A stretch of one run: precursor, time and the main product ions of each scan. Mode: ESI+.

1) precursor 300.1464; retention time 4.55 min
300.146	999
239.250	116
268.265	23
90.056	22
239.222	16
105.936	11
269.269	10
92.014	9
113.099	8
114.934	8
120.884	8

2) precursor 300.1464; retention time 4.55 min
239.269	999
238.185	697
282.291	550
268.306	258
283.214	85
269.317	58
292.262	53
290.730	39
253.313	36
256.250	28
284.109	25
227.184	22

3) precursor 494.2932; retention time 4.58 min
419.225	999
135.038	424
383.255	109
476.381	70
107.087	37
439.318	26
477.274	21

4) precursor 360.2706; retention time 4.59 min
319.242	999
342.683	918
213.262	604
212.224	492
214.235	380
261.143	353
152.107	310
299.279	309
200.226	302
325.186	244
277.197	226
193.168	217
328.378	204
175.136	187
315.955	179
340.743	172
304.173	167
307.229	155
317.029	145
87.092	137
350.872	128
287.999	122
341.710	104
275.003	98
229.220	71
312.387	70
323.898	49
301.268	48

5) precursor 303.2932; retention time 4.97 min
241.222	999
242.218	974
240.224	240

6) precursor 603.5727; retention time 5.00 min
302.273	999
301.300	538
265.245	500
303.315	480
521.152	425
465.344	350
585.578	313
547.069	293
524.954	205
586.462	163
241.263	147
240.207	129
344.020	123
339.312	122
440.402	106
321.250	100
552.001	98
318.265	96
491.025	96
412.250	94
439.063	93
545.134	90
559.162	83
309.324	79
245.224	68
395.163	65
364.342	65
459.166	65

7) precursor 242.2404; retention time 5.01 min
184.227	999
183.182	365
213.230	140
123.140	135
83.082	109
95.107	101
214.255	99
108.933	58
96.117	51
84.016	29

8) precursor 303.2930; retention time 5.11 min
242.240	999
241.237	302
303.293	198
240.234	159

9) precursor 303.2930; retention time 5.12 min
242.277	999
241.273	988
240.275	283

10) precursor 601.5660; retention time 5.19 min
301.233	999
584.421	267
583.436	100
519.005	74
517.160	39
525.726	33
235.240	31
438.709	24
416.209	22
470.572	22

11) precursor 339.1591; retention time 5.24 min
142.939	999
339.159	297

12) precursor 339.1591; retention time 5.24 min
142.838	999
321.357	124
265.279	116
247.224	85
322.256	62
303.307	48
278.183	45
85.093	40
293.253	31
281.079	29
283.234	28
251.128	28
165.136	26
282.135	25
151.181	23
304.355	23
109.040	22
279.162	22
131.121	22
302.212	21

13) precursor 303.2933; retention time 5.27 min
242.240	999
303.292	409
241.237	306
240.234	161

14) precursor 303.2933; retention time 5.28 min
242.231	999
241.246	346
240.250	164

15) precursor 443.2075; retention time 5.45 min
443.208	999
142.940	14

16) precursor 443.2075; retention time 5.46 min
425.449	999
382.266	698
433.957	575
384.474	298
272.097	280
386.808	257
385.378	216
407.351	213
424.217	211
426.193	197
316.344	192
317.201	166
354.358	139
419.828	138
387.470	120
361.151	107
378.305	106
223.145	102
383.231	100
358.288	91
292.140	90
434.940	84
301.254	84
117.109	83
398.416	81
381.233	77
363.129	75
313.360	74

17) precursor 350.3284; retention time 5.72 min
333.269	999
171.077	339
218.041	237
332.309	211
115.127	43

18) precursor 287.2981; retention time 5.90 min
287.298	999
242.240	468
241.237	357
240.234	32

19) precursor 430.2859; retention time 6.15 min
350.254	999
413.248	841
372.284	283
321.011	215
381.269	175
411.348	161
385.388	158
218.937	149
399.246	125
348.147	118
342.084	98
369.397	93
300.167	87
177.170	84
290.359	83
375.193	79
107.039	66
412.306	63
367.182	62
135.100	61
371.327	60
393.744	54
373.132	52
379.336	50
89.091	48
421.263	42
378.438	39
357.280	39

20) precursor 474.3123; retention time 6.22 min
457.436	999
394.340	370
377.461	117
415.880	60
170.114	58
465.932	44
339.401	40
218.221	36
387.411	31
264.009	28
292.196	26
361.423	24
392.289	21
411.479	21

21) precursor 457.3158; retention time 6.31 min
439.336	999
399.391	921
440.333	447
377.364	366
438.499	168
396.421	116
425.427	112
272.328	109
239.222	105
421.466	104
339.218	103
146.885	91
406.370	90
275.208	77
357.266	77
416.349	74
420.166	67
448.928	61
367.680	60
218.223	57
429.451	56
225.249	55
101.132	55
372.275	54
400.658	54
283.352	49
240.198	44
135.059	44

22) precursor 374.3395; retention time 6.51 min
316.293	999
356.320	514
357.309	426
274.236	129
333.096	123
355.398	119
358.207	101
275.302	101
338.220	77
114.119	70
185.108	70
255.169	67
175.147	51
310.321	51
248.238	38
137.992	36
326.372	35
309.336	34
329.167	34
342.374	33
232.261	31
123.151	30
314.331	27
318.041	26
315.360	22

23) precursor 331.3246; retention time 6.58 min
270.272	999
269.269	316
268.265	141

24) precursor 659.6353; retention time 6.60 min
642.538	999
330.387	801
329.202	732
577.256	352
331.284	350
560.352	320
641.518	312
580.504	296
354.410	283
233.150	223
299.709	222
515.290	203
478.324	199
459.307	197
599.272	193
492.809	175
440.527	156
159.054	135
369.345	134
573.377	127
579.389	126
602.514	125
324.711	123
598.530	118
606.339	115
575.361	114
544.846	109
268.279	108

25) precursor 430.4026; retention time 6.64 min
102.128	999
98.985	94
156.112	43
208.954	42
268.264	42
331.356	40
202.110	39
241.965	38
152.138	37
194.066	36
179.083	36
118.897	36
120.144	35

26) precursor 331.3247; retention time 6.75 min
269.307	999
270.296	799
268.315	205
115.094	170
241.274	80
116.082	74
242.292	59
130.091	46
147.144	37
131.099	28
240.282	25

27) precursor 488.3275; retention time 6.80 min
408.416	999
471.387	723
360.329	92
470.265	60
452.338	39
401.137	32
429.365	32
324.262	32
410.432	31
321.184	28
394.048	28

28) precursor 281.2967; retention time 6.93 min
263.323	999
264.265	548
249.225	380
221.276	192
234.902	165
141.113	130
113.954	130
83.097	120
237.241	109
220.274	93
121.139	91
225.201	68
258.869	63
123.010	56
197.251	55
201.183	54
238.175	48
245.227	37
211.160	34
127.153	32
153.162	31
193.193	29
89.075	28
119.126	20

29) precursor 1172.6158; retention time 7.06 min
1061.461	999
777.308	745
987.366	491
493.198	379
703.347	271
1021.397	166
419.228	146
1091.674	128
609.300	89
569.511	83
1087.863	76
1112.296	69
1150.606	69
1089.008	58
1087.082	55
1136.218	53
853.324	50
893.429	50
753.535	48
1118.803	48
1155.751	47
1059.974	43
899.463	41
1154.845	40
251.141	39
1030.383	38
722.912	38
1164.257	37

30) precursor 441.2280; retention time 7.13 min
432.115	999
315.199	822
423.653	137
432.938	120
291.268	67
424.433	54
133.018	53
335.209	47
327.115	40
209.138	33
165.109	26
221.227	21

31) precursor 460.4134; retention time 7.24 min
341.297	999
443.264	705
442.317	223
159.118	46
287.337	41
339.723	35
373.169	31
441.522	29
316.226	26
444.021	22

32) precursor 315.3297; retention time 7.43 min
315.330	999
270.272	220
269.269	145
268.265	14

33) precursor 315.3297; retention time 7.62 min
315.329	999
270.271	467
269.268	133

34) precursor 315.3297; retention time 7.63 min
269.233	999
270.219	709
268.222	103

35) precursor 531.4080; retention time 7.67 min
184.075	999
185.078	370
186.079	267
104.108	40
531.411	25
513.399	22

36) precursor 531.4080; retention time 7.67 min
184.045	999
512.423	554
513.406	522
185.020	351
186.040	141
124.942	30
511.437	27

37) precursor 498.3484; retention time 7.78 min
480.286	999
479.326	328
184.001	306
185.000	135
104.066	79
186.017	78
481.071	57
478.306	48
105.088	28

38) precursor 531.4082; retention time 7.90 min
184.075	999
104.108	433
185.078	294
105.111	107
186.079	106
531.404	97
512.395	71
513.398	35

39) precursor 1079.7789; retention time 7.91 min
492.311	999
104.108	651
551.385	452
146.983	39
491.304	22

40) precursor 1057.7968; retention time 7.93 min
529.403	999
184.074	839
104.108	584
511.392	155
530.406	48
258.112	28
346.335	22

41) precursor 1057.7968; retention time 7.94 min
529.727	999
632.536	159
511.466	114
528.682	49
543.439	44

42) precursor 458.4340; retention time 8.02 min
441.289	999
102.084	861
357.384	113
440.177	35

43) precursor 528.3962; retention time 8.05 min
510.421	999
184.034	389
511.415	360
509.783	47
357.396	33
172.136	21

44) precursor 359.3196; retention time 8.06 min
115.057	999
269.272	728
116.046	493
130.050	314
147.048	277
270.267	266
268.313	226
297.310	226
148.071	167
131.127	133
117.102	64
298.261	58
326.268	44
149.156	30
296.348	24
281.287	22
132.075	21
102.107	20

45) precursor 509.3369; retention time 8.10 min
466.537	999
448.551	974
491.292	128
465.474	50
447.453	46
368.278	42

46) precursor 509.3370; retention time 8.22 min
466.320	999
448.311	866
491.381	141
465.406	54
448.961	39
447.433	38

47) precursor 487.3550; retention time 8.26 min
347.338	999
346.335	130
316.342	77
216.063	34
155.011	24
273.302	22

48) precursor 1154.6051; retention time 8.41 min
1137.534	999
1094.178	172
853.565	156
569.352	89
1072.952	68
768.556	62
1071.938	44
1038.100	43
666.858	38
1087.699	32
1118.688	30
810.792	29
473.401	28
1099.470	28
894.557	27
1067.158	26
283.172	25
965.363	24
285.014	23
1110.351	23
767.696	23
864.266	21

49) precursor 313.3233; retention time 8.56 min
313.324	999
268.265	514

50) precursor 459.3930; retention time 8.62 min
442.367	999
369.218	996
441.322	236
159.071	63
326.317	59
369.875	34
400.693	25
315.181	24
431.432	23

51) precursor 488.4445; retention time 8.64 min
369.203	999
470.337	588
347.308	151
471.395	135
159.081	124
469.433	106
443.477	72
442.382	52
240.223	42
346.289	34
453.404	29
427.409	26
225.164	25
445.323	24
241.147	21

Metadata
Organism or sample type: Homo sapiens
MS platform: LTQ Orbitrap Velos
Treatment: viral protein NSP4 plasmid
Time: 48 h
Strain: HEK293T
Material: cells
Study: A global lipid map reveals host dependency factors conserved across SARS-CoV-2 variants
